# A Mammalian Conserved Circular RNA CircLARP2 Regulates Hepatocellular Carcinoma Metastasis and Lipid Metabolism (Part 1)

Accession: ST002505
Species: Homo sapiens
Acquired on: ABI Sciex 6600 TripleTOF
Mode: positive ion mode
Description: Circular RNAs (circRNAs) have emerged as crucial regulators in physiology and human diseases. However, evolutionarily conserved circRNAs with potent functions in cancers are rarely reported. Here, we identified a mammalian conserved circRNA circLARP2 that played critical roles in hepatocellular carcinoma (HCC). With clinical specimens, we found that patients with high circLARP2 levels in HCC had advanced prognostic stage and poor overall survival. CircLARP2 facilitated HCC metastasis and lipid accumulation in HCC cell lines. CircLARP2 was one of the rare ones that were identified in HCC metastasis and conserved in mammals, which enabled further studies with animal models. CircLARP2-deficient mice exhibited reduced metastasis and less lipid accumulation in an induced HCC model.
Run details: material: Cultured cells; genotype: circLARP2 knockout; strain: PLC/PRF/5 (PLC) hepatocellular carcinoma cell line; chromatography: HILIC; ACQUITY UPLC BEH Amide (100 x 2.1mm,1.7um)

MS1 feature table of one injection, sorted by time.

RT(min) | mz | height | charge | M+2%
11.50 | 1447.0965 | 2.1e6 | - | -
11.51 | 836.6485 | 7.3e6 | 1 | -
11.51 | 438.2969 | 4.0e6 | - | -
11.52 | 611.5383 | 2.8e7 | 1 | 11
11.52 | 575.4293 | 2.2e7 | 1 | -
11.52 | 462.2968 | 2.0e7 | - | -
11.52 | 834.6358 | 1.8e7 | 1 | -
11.52 | 808.6196 | 1.1e7 | 1 | -
11.52 | 782.5665 | 1.1e7 | 1 | -
11.52 | 361.2727 | 1.0e7 | 1 | -
11.52 | 1504.1051 | 5.9e6 | 1 | 76
11.52 | 741.5610 | 5.0e6 | - | -
11.52 | 292.2989 | 5.0e6 | - | -
11.52 | 484.2811 | 4.7e6 | - | -
11.52 | 1437.1407 | 4.0e6 | - | -
11.52 | 641.5486 | 2.6e6 | - | -
11.52 | 1523.1259 | 2.1e6 | - | -
11.52 | 1481.2049 | 2.1e6 | - | -
11.53 | 1430.0922 | 2.8e7 | 1 | 44
11.53 | 392.2915 | 1.5e7 | 1 | -
11.53 | 617.5486 | 1.4e7 | 1 | 13
11.53 | 266.2835 | 1.2e7 | - | -
11.53 | 790.5712 | 9.1e6 | 1 | -
11.53 | 308.2939 | 7.1e6 | 1 | -
11.53 | 774.5413 | 6.3e6 | 1 | -
11.53 | 1461.1124 | 5.0e6 | - | -
11.54 | 890.6608 | 2.8e7 | 1 | 18
11.54 | 390.2757 | 1.6e7 | 1 | -
11.54 | 1480.1076 | 1.5e7 | 1 | 68
11.54 | 751.5477 | 1.3e7 | - | -
11.54 | 637.5543 | 1.0e7 | 1 | -
11.54 | 914.6610 | 6.2e6 | 1 | -
11.54 | 294.3147 | 5.2e6 | - | -
11.54 | 767.5753 | 4.4e6 | - | -
11.54 | 1486.1231 | 3.6e6 | - | -
11.54 | 387.2881 | 3.4e6 | - | -
11.54 | 1510.1203 | 3.0e6 | - | -
11.54 | 808.5808 | 2.9e6 | - | -
11.54 | 743.5763 | 1.7e6 | - | -
11.55 | 750.5374 | 7.4e6 | - | -
11.55 | 1531.1248 | 3.3e6 | - | -
11.55 | 217.9680 | 2.7e6 | - | -
11.57 | 1566.1809 | 3.8e6 | 1 | 78
11.58 | 1490.1505 | 1.9e7 | 1 | 54
11.58 | 1535.2143 | 1.1e7 | 1 | -
11.58 | 1457.1083 | 8.6e6 | 1 | -
11.58 | 1464.1334 | 7.7e6 | 1 | -
11.58 | 1523.2146 | 6.9e6 | - | -
11.58 | 1533.1976 | 3.6e6 | - | -
11.58 | 1509.2004 | 3.5e6 | - | -
11.58 | 1512.1376 | 3.0e6 | - | -
11.59 | 588.5417 | 1.4e7 | - | -
11.59 | 1516.1655 | 1.4e7 | 1 | -
11.59 | 784.5808 | 1.4e7 | - | -
11.59 | 1560.2278 | 1.0e7 | - | -
11.59 | 852.6426 | 8.3e6 | 1 | -
11.59 | 1540.1650 | 7.7e6 | 1 | 62
11.59 | 678.5421 | 5.7e6 | 1 | -
11.59 | 1559.2084 | 4.5e6 | - | -
11.59 | 602.5852 | 4.2e6 | - | -
11.60 | 740.5562 | 8.5e6 | - | -
11.60 | 537.5232 | 3.1e6 | - | -
11.61 | 563.5382 | 1.3e7 | - | -
11.61 | 1534.2131 | 1.2e7 | - | -
11.61 | 1522.2149 | 9.2e6 | - | -
11.61 | 690.5652 | 4.8e6 | - | -
11.61 | 1454.9099 | 4.3e6 | - | -
11.61 | 1508.2009 | 4.0e6 | - | -
11.61 | 706.5629 | 3.7e6 | - | -
11.61 | 926.6902 | 3.1e6 | - | -
11.62 | 807.6354 | 7.4e6 | - | -
11.62 | 944.6992 | 5.5e6 | - | -
11.62 | 549.4852 | 2.3e6 | - | -
11.64 | 1550.2086 | 2.9e7 | 1 | 57
11.64 | 811.6029 | 2.6e7 | - | -
11.64 | 1561.2301 | 8.6e6 | 1 | -
11.64 | 1518.1727 | 7.3e6 | 1 | -
11.64 | 918.6854 | 6.6e6 | 1 | -
11.64 | 1586.2365 | 6.1e6 | - | -
11.64 | 662.5338 | 4.2e6 | - | -
11.64 | 226.1196 | 2.6e6 | - | -
11.65 | 659.5959 | 1.5e7 | 1 | -
11.65 | 1548.2378 | 1.5e7 | 1 | -
11.65 | 1573.2609 | 1.1e7 | 1 | -
11.65 | 1546.2119 | 8.3e6 | - | -
11.65 | 564.5416 | 6.3e6 | - | -
11.65 | 916.6782 | 5.9e6 | - | -
11.65 | 688.5484 | 5.3e6 | - | -
11.65 | 301.8243 | 4.4e6 | - | -
11.65 | 1584.2248 | 4.3e6 | - | -
11.66 | 1572.2169 | 5.0e6 | - | -
11.68 | 576.5689 | 3.3e6 | - | -
11.69 | 1547.2286 | 1.3e7 | - | -
11.70 | 849.6527 | 1.0e7 | - | -
11.70 | 731.5767 | 3.5e6 | - | -
11.72 | 917.6784 | 3.1e6 | - | -
11.73 | 1598.2100 | 4.2e6 | - | -
11.73 | 217.9671 | 3.5e6 | - | -
11.74 | 1628.2554 | 2.3e7 | 1 | 60
11.74 | 589.5498 | 3.6e6 | - | -
11.77 | 1599.2828 | 1.7e7 | 1 | 49
11.77 | 838.6253 | 1.6e7 | 1 | -
11.77 | 1558.1758 | 1.4e7 | 1 | -
11.77 | 1625.2896 | 7.6e6 | - | -
11.77 | 820.5839 | 5.4e6 | - | -
11.77 | 1587.2407 | 5.3e6 | 1 | -
11.77 | 524.5391 | 5.3e6 | - | -
11.77 | 655.5634 | 4.5e6 | - | -
11.77 | 690.5423 | 3.8e6 | - | -
11.77 | 971.7233 | 3.2e6 | - | -
11.77 | 952.7047 | 2.9e6 | - | -
11.77 | 610.5384 | 2.8e6 | - | -
11.77 | 311.2571 | 2.5e6 | - | -
11.79 | 796.5826 | 1.8e7 | 1 | -
11.79 | 1584.1933 | 8.2e6 | 1 | -
11.79 | 827.5723 | 3.7e6 | - | -
11.79 | 1613.2553 | 3.1e6 | - | -
11.79 | 392.2915 | 2.3e6 | - | -
11.80 | 1573.2545 | 7.2e6 | - | -
11.81 | 970.7184 | 3.6e6 | - | -
11.82 | 740.5568 | 1.2e7 | 1 | -
11.82 | 792.5513 | 8.6e6 | - | -
11.82 | 341.3043 | 2.6e6 | - | -
11.82 | 1541.1357 | 1.8e6 | - | -
11.84 | 1575.2511 | 6.5e6 | - | -
11.84 | 1612.2519 | 3.8e6 | - | -
11.85 | 1624.2153 | 2.8e6 | - | -
11.85 | 1593.2007 | 2.3e6 | - | -
11.86 | 807.6348 | 1.2e7 | 1 | -
11.86 | 890.6621 | 6.9e6 | 1 | -
11.86 | 1120.7695 | 4.1e6 | 1 | -
11.86 | 1102.7618 | 2.2e6 | - | -
11.87 | 833.6495 | 1.6e7 | 1 | -
11.87 | 766.5715 | 8.9e6 | - | -
11.87 | 820.6185 | 7.6e6 | 1 | -
11.87 | 826.5709 | 7.4e6 | - | -
11.87 | 822.5964 | 7.0e6 | 1 | -
11.87 | 663.5698 | 3.3e6 | - | -
11.87 | 853.5901 | 3.0e6 | - | -
11.87 | 1655.2729 | 2.8e6 | - | -
11.87 | 738.5388 | 2.7e6 | - | -
11.87 | 1531.1826 | 2.7e6 | - | -
11.87 | 681.5801 | 2.4e6 | - | -
11.87 | 706.5367 | 2.4e6 | - | -
11.87 | 576.5425 | 2.3e6 | - | -
11.87 | 1590.2365 | 2.0e6 | - | -
11.87 | 878.6620 | 1.9e6 | - | -
11.87 | 1560.2171 | 1.8e6 | - | -
11.87 | 1614.2578 | 1.8e6 | - | -
11.88 | 782.6018 | 1.4e7 | 1 | -
11.88 | 792.5883 | 6.9e6 | - | -
11.88 | 617.5493 | 5.7e6 | - | -
11.88 | 522.5965 | 5.3e6 | 1 | -
11.88 | 750.5386 | 4.2e6 | - | -
11.88 | 1592.2050 | 2.9e6 | - | -
11.88 | 616.6010 | 2.4e6 | - | -
11.88 | 1142.7521 | 2.3e6 | - | -
11.88 | 364.2604 | 2.2e6 | - | -
11.89 | 692.5557 | 1.9e6 | - | -
11.91 | 758.5672 | 2.1e7 | 1 | -
11.91 | 872.6504 | 9.1e6 | 1 | -
11.91 | 767.5752 | 3.2e6 | - | -
11.91 | 1591.2395 | 2.7e6 | - | -
11.92 | 837.6156 | 2.7e7 | - | -
11.92 | 852.5852 | 5.9e6 | - | -
11.92 | 845.6080 | 4.4e6 | - | -
11.92 | 615.4948 | 4.0e6 | - | -
11.92 | 660.5989 | 2.4e6 | - | -
11.92 | 618.5524 | 2.3e6 | - | -
11.93 | 751.5432 | 1.9e6 | - | -
11.94 | 588.5310 | 2.6e7 | 1 | 9
11.94 | 798.5972 | 4.9e6 | 1 | -
11.94 | 282.2784 | 4.4e6 | - | -
11.94 | 793.5913 | 4.0e6 | - | -
11.94 | 800.5546 | 3.3e6 | 1 | -
11.94 | 337.2728 | 2.7e6 | - | -
11.94 | 808.5800 | 2.6e6 | - | -
11.94 | 1654.2686 | 2.5e6 | - | -
11.94 | 1402.1546 | 2.2e6 | 1 | -
11.94 | 1656.2771 | 1.8e6 | - | -
11.94 | 742.5361 | 1.7e6 | - | -
11.96 | 862.6278 | 2.5e7 | 1 | -
11.96 | 720.5517 | 2.3e7 | 1 | 11
11.96 | 264.2680 | 2.3e7 | 1 | -
11.96 | 530.5284 | 1.2e7 | 1 | -
11.96 | 579.5334 | 9.8e6 | 1 | -
11.96 | 818.5948 | 9.5e6 | 1 | -
11.96 | 836.6516 | 8.9e6 | 1 | -
11.96 | 844.6044 | 7.7e6 | - | -
11.96 | 868.6183 | 7.5e6 | 1 | -
11.96 | 768.5862 | 6.7e6 | - | -
11.96 | 782.5650 | 5.8e6 | - | -
11.96 | 1154.0745 | 4.9e6 | 1 | 32
11.96 | 637.5550 | 4.2e6 | 1 | -
11.96 | 878.6002 | 2.9e6 | - | -
11.96 | 518.5288 | 2.0e6 | - | -
11.96 | 1594.2025 | 1.9e6 | - | -
11.96 | 1566.1833 | 1.8e6 | - | -
11.99 | 823.6388 | 2.3e7 | - | -
11.99 | 778.6198 | 1.8e7 | - | -
11.99 | 810.6358 | 1.5e7 | - | -
11.99 | 800.6106 | 1.1e7 | 1 | -
11.99 | 794.5653 | 4.9e6 | - | -
11.99 | 690.5398 | 4.5e6 | - | -
11.99 | 601.5173 | 4.2e6 | 1 | -
11.99 | 641.5100 | 3.2e6 | - | -
11.99 | 1475.1209 | 2.1e6 | - | -
11.99 | 853.6485 | 2.0e6 | - | -
11.99 | 1583.1770 | 1.8e6 | - | -
11.99 | 777.5565 | 1.7e6 | - | -
12.00 | 1515.1146 | 7.2e6 | 1 | 19
12.00 | 837.6879 | 4.2e6 | - | -
12.00 | 636.5544 | 2.9e6 | - | -
12.00 | 1524.1335 | 2.5e6 | 1 | -
12.00 | 1563.2039 | 1.9e6 | - | -
12.00 | 640.6218 | 1.8e6 | - | -
12.01 | 827.6308 | 3.6e6 | - | -
12.01 | 784.5200 | 3.5e6 | - | -
12.01 | 806.6415 | 2.2e6 | - | -
12.01 | 482.3233 | 1.8e6 | - | -
12.04 | 341.3042 | 2.4e6 | - | -
12.05 | 1518.1442 | 2.8e7 | 1 | 45
12.05 | 1359.8468 | 2.3e7 | 1 | 36
12.05 | 784.5823 | 1.4e7 | 1 | -
12.05 | 764.6369 | 1.1e7 | 1 | -
12.05 | 822.5978 | 1.1e7 | 1 | -
12.05 | 1462.1185 | 1.1e7 | 1 | 47
12.05 | 732.5522 | 1.1e7 | 1 | -
12.05 | 1534.1751 | 1.0e7 | 1 | 32
12.05 | 1514.1105 | 9.0e6 | - | -
12.05 | 1500.1341 | 8.3e6 | 1 | 46
12.05 | 782.6484 | 7.1e6 | 1 | 19
12.05 | 308.2938 | 6.8e6 | 1 | -
12.05 | 1548.1927 | 6.6e6 | 1 | 51
12.05 | 1560.1934 | 6.4e6 | 1 | 72
12.05 | 1134.7850 | 5.4e6 | 1 | 22
12.05 | 826.6251 | 5.3e6 | - | -
12.05 | 1586.2081 | 5.1e6 | 1 | 52
12.05 | 602.5857 | 4.7e6 | 1 | -
12.05 | 847.6854 | 4.5e6 | - | -
12.05 | 643.5649 | 3.9e6 | 1 | -
12.05 | 1543.1779 | 3.2e6 | 1 | 56
12.05 | 838.6862 | 3.1e6 | - | -
12.05 | 773.6523 | 3.0e6 | - | -
12.05 | 1116.7753 | 3.0e6 | 1 | -
12.05 | 688.5492 | 2.8e6 | - | -
12.05 | 1488.1357 | 2.5e6 | 1 | -
12.05 | 1354.8910 | 2.5e6 | - | -
12.05 | 795.5684 | 2.4e6 | - | -
12.05 | 819.6575 | 2.3e6 | - | -
12.05 | 1540.1282 | 2.3e6 | - | -
12.05 | 1494.9354 | 2.2e6 | 1 | -
12.05 | 1568.1741 | 2.2e6 | 1 | -
12.05 | 576.5424 | 2.1e6 | - | -
12.05 | 1557.2191 | 2.0e6 | - | -
12.06 | 757.6369 | 4.5e6 | - | -
12.06 | 613.5542 | 4.1e6 | 1 | -
12.06 | 1319.8542 | 3.5e6 | 1 | -
12.06 | 577.5735 | 2.6e6 | - | -
12.06 | 1532.1953 | 2.4e6 | 1 | -
12.06 | 310.3094 | 2.4e6 | - | -
12.06 | 1506.1535 | 2.4e6 | - | -
12.06 | 785.5232 | 2.2e6 | - | -
12.06 | 682.5835 | 2.1e6 | - | -
12.06 | 898.6863 | 1.8e6 | - | -
12.06 | 690.5670 | 1.8e6 | - | -
12.09 | 738.6225 | 1.5e7 | 1 | 14
12.09 | 630.6169 | 5.1e6 | 1 | -
12.09 | 1542.1472 | 2.9e6 | - | -
12.09 | 1526.1474 | 2.5e6 | 1 | -
12.09 | 681.5799 | 2.5e6 | - | -
12.09 | 1594.2174 | 2.4e6 | 1 | 77
12.09 | 685.5528 | 2.3e6 | - | -
12.10 | 796.5825 | 1.6e7 | 1 | -
12.10 | 874.6647 | 1.3e7 | 1 | -
12.10 | 574.5546 | 1.3e7 | 1 | -
12.10 | 756.6328 | 8.9e6 | - | -
12.10 | 785.6222 | 7.0e6 | - | -
12.10 | 655.5645 | 6.3e6 | 1 | -
12.10 | 1450.9121 | 6.0e6 | 1 | 48
12.10 | 576.5697 | 5.6e6 | - | -
12.10 | 575.5370 | 5.4e6 | - | -
12.10 | 600.5703 | 4.6e6 | 1 | -
12.10 | 779.6208 | 3.5e6 | - | -
12.10 | 703.5738 | 3.4e6 | - | -
12.10 | 592.5649 | 2.5e6 | - | -
12.10 | 555.4905 | 2.1e6 | - | -
12.10 | 262.2523 | 2.1e6 | - | -
12.10 | 917.6807 | 2.0e6 | - | -
12.11 | 1490.9044 | 1.8e7 | 1 | 40
12.11 | 890.6614 | 8.6e6 | 1 | -
12.11 | 707.5375 | 2.1e6 | - | -
12.11 | 657.2336 | 2.0e6 | - | -
12.12 | 825.6537 | 2.4e7 | 1 | -
12.12 | 1485.9478 | 9.1e6 | 1 | 35
12.12 | 834.6384 | 2.1e6 | - | -
12.12 | 819.2858 | 1.9e6 | - | -
12.12 | 783.6350 | 1.8e6 | - | -
12.12 | 1090.7589 | 1.8e6 | - | -
12.14 | 1311.8489 | 8.8e6 | 1 | 43
12.14 | 616.6013 | 4.6e6 | 1 | -
12.14 | 647.4998 | 3.0e6 | - | -
12.14 | 1513.9825 | 2.4e6 | 1 | -
12.14 | 1472.9346 | 2.3e6 | - | -
12.15 | 1333.8314 | 1.0e7 | 1 | 29
12.15 | 958.7173 | 9.6e6 | 1 | 18
12.15 | 808.6641 | 6.7e6 | 1 | -
12.15 | 940.7065 | 4.3e6 | 1 | -
12.16 | 870.6326 | 5.8e6 | 1 | -
12.16 | 990.7422 | 4.2e6 | 1 | -
12.16 | 628.6010 | 4.1e6 | 1 | -
12.16 | 980.6980 | 4.1e6 | 1 | -
12.18 | 780.5882 | 1.9e7 | - | -
12.18 | 790.6559 | 8.4e6 | 1 | -
12.18 | 818.6405 | 6.7e6 | 1 | -
12.18 | 837.6184 | 6.4e6 | - | -
12.18 | 632.6322 | 5.2e6 | - | -
12.18 | 666.6373 | 3.5e6 | 1 | -
12.18 | 794.6853 | 3.0e6 | 1 | -
12.18 | 625.5175 | 2.9e6 | 1 | -
12.18 | 1586.2396 | 2.8e6 | 1 | 58
12.18 | 781.6549 | 2.3e6 | - | -
12.18 | 1012.7246 | 2.0e6 | - | -
12.18 | 888.6437 | 1.8e6 | - | -
12.18 | 1613.2707 | 1.8e6 | 1 | -
12.19 | 831.6928 | 2.4e7 | 1 | 24
12.19 | 768.5864 | 1.2e7 | 1 | -
12.19 | 1265.8436 | 1.1e7 | 1 | 32
12.19 | 251.1998 | 2.1e6 | - | -
12.20 | 385.2727 | 9.2e6 | 1 | -
12.20 | 642.5440 | 4.5e6 | 1 | -
12.20 | 1247.8320 | 2.2e6 | 1 | -
12.20 | 889.6436 | 2.0e6 | - | -
12.20 | 932.7011 | 1.8e6 | - | -
12.21 | 820.6167 | 1.2e7 | - | -
12.21 | 764.6370 | 3.7e6 | - | -
12.21 | 1518.2186 | 3.7e6 | 1 | -
12.21 | 1287.8239 | 2.8e6 | 1 | -
12.21 | 812.6102 | 2.6e6 | - | -
12.21 | 633.6352 | 2.5e6 | - | -
12.21 | 1566.2046 | 1.7e6 | 1 | -
12.22 | 1571.2730 | 8.8e6 | 1 | 40
12.22 | 1570.2462 | 4.0e6 | - | -
12.22 | 1600.2548 | 2.9e6 | 1 | -
12.22 | 1560.2269 | 2.2e6 | 1 | 61
12.22 | 1532.1944 | 1.8e6 | 1 | -
12.24 | 1544.2348 | 1.3e7 | 1 | 62
12.24 | 1574.2434 | 4.3e6 | 1 | 81
12.24 | 1594.2518 | 2.3e6 | 1 | -
12.25 | 851.6689 | 2.0e7 | 1 | 16
12.25 | 742.5727 | 1.9e7 | 1 | -
12.25 | 795.6335 | 7.1e6 | - | -
12.25 | 735.5288 | 2.7e6 | - | -
12.25 | 764.5536 | 1.8e6 | - | -
12.25 | 504.3431 | 1.7e6 | - | -
12.27 | 824.6105 | 1.3e7 | 1 | -
12.27 | 798.5994 | 1.0e7 | - | -
12.27 | 850.6263 | 7.1e6 | 1 | 21
12.27 | 810.5746 | 6.0e6 | 1 | -
12.27 | 734.5662 | 5.6e6 | - | -
12.27 | 805.6778 | 3.0e6 | 1 | -
12.27 | 603.4946 | 2.8e6 | 1 | -
12.27 | 601.5529 | 1.7e6 | - | -
12.29 | 1157.8017 | 9.5e6 | 1 | 33
12.29 | 657.5799 | 3.2e6 | 1 | -
12.29 | 1213.7666 | 2.9e6 | 1 | -
12.29 | 844.6139 | 2.8e6 | 1 | -
12.29 | 1577.2497 | 2.0e6 | - | -
12.29 | 830.6053 | 1.9e6 | 1 | -
12.30 | 804.5876 | 2.5e7 | 1 | -
12.30 | 825.6856 | 1.4e7 | 1 | 13
12.30 | 781.5915 | 9.9e6 | - | -
12.30 | 1220.8690 | 4.2e6 | 1 | 46
12.30 | 1192.8372 | 3.9e6 | 1 | -
12.30 | 826.5694 | 3.1e6 | - | -
12.30 | 663.5703 | 1.8e6 | 1 | -
12.30 | 711.5281 | 1.7e6 | - | -
12.31 | 1520.2339 | 7.4e6 | 1 | -
12.31 | 1547.2531 | 4.7e6 | - | -
12.36 | 1149.7962 | 1.5e7 | 1 | 35
12.36 | 814.6844 | 9.9e6 | - | -
12.36 | 568.5648 | 9.7e6 | 1 | -
12.36 | 776.5581 | 5.1e6 | 1 | -
12.36 | 1131.7846 | 5.0e6 | 1 | -
12.36 | 626.5859 | 4.9e6 | 1 | -
12.36 | 1496.2327 | 4.6e6 | 1 | 44
12.36 | 810.5955 | 3.6e6 | - | -
12.36 | 310.3095 | 2.9e6 | - | -
12.36 | 610.6228 | 2.8e6 | - | -
12.36 | 629.5097 | 2.1e6 | 1 | -
12.36 | 1187.7531 | 2.0e6 | 1 | -
12.37 | 855.6644 | 9.4e6 | 1 | -
12.37 | 1522.2471 | 7.7e6 | 1 | 47
12.37 | 628.5363 | 7.4e6 | - | -
12.37 | 613.5545 | 5.2e6 | 1 | -
12.37 | 612.6062 | 3.9e6 | - | -
12.37 | 632.6244 | 3.8e6 | - | -
12.37 | 282.2783 | 3.7e6 | - | -
12.37 | 587.5469 | 3.3e6 | 1 | -
12.37 | 955.7253 | 2.7e6 | 1 | -
